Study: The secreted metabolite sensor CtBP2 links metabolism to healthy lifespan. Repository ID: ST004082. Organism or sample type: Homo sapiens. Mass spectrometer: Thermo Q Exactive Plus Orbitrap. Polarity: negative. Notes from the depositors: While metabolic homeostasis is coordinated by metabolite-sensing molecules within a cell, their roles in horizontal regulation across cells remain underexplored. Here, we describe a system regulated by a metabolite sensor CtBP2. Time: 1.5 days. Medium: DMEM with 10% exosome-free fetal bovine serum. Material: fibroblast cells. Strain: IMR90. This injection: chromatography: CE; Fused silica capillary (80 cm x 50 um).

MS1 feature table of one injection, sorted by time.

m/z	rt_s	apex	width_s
300.471	614	1.3e4	4
236.902	614	1.2e4	17
608.835	614	5.1e3	15
311.455	615	6.5e3	5
314.905	615	5.8e3	20
75.561	615	1.9e4	13
76.970	615	1.6e4	2
601.949	615	9.5e3	5
521.983	615	6.7e3	5
417.126	615	5.7e3	6
409.145	615	5.6e3	19
414.845	616	6.4e3	15
390.900	617	6.7e4	20
108.996	617	3.8e4	4
488.876	617	3.3e4	16
586.853	617	2.0e4	15
176.936	618	3.8e4	18
480.981	618	2.4e4	6
578.958	618	8.6e3	5
401.015	618	9.7e3	6
231.062	619	4.5e4	5
329.039	619	7.0e3	5
427.015	619	5.1e3	4
108.996	620	3.5e4	4
96.968	621	5.2e3	6
181.072	622	2.7e4	2
241.093	622	8.9e3	2
96.960	622	8.6e3	2
279.048	622	8.4e3	2
660.890	622	7.3e3	5
171.006	622	3.4e5	5
76.970	622	1.9e4	4
538.973	622	1.1e4	4
636.950	622	6.1e3	4
268.983	623	1.1e5	5
366.960	623	7.1e4	5
464.937	623	3.5e4	5
343.020	623	3.0e4	4
440.996	623	1.9e4	4
562.913	623	1.7e4	5
